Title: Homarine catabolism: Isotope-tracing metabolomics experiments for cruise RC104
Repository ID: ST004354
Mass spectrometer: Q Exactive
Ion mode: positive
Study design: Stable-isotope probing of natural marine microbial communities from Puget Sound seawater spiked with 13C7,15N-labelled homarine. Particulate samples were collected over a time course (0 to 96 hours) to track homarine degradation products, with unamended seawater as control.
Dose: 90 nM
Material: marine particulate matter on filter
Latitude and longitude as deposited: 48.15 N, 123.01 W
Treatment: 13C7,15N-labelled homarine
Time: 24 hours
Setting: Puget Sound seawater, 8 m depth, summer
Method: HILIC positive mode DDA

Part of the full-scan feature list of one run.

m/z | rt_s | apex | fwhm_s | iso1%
313.5453 | 632 | 2.2e4 | 19 | -
554.5558 | 632 | 2.0e4 | 24 | -
551.5598 | 632 | 1.5e4 | 24 | -
198.1277 | 632 | 1.4e4 | 54 | -
189.0757 | 632 | 1.3e4 | 11 | -
126.0375 | 632 | 1.2e4 | 25 | -
550.5611 | 632 | 8.3e3 | 8 | -
393.0502 | 633 | 7.1e4 | 30 | -
607.0600 | 633 | 5.4e4 | 24 | -
339.0483 | 633 | 4.8e4 | 28 | -
151.0423 | 633 | 4.8e4 | 19 | -
419.5518 | 633 | 3.8e4 | 23 | -
418.5531 | 633 | 3.6e4 | 24 | -
207.9834 | 633 | 1.4e4 | 45 | -
873.5726 | 633 | 1.2e4 | 13 | -
173.0921 | 633 | 1.1e4 | 11 | -
341.0084 | 633 | 8.3e3 | 15 | -
442.0595 | 634 | 4.1e4 | 29 | -
84.0580 | 634 | 3.3e4 | 58 | -
713.5654 | 634 | 1.9e4 | 19 | -
715.5630 | 634 | 1.6e4 | 13 | -
124.0412 | 634 | 1.4e4 | 5 | -
416.5564 | 634 | 1.1e4 | 12 | -
155.0815 | 634 | 6.7e3 | 8 | -
287.0438 | 636 | 6.0e4 | 40 | -
127.0391 | 636 | 2.3e4 | 16 | -
364.5518 | 636 | 1.7e4 | 13 | -
99.0638 | 636 | 1.2e4 | 11 | -
290.2689 | 636 | 1.0e4 | 11 | -
201.0966 | 636 | 9.9e3 | 11 | -
99.0445 | 636 | 9.8e3 | 14 | -
234.1852 | 636 | 7.4e3 | 20 | -
202.0936 | 637 | 5.7e4 | 16 | -
137.1154 | 637 | 2.7e4 | 96 | -
660.0625 | 637 | 2.4e4 | 23 | -
75.0447 | 637 | 1.4e4 | 15 | -
234.1335 | 637 | 8.2e3 | 23 | -
363.5528 | 637 | 8.0e3 | 9 | -
97.0288 | 639 | 8.1e4 | 17 | -
93.0551 | 639 | 6.3e4 | 17 | -
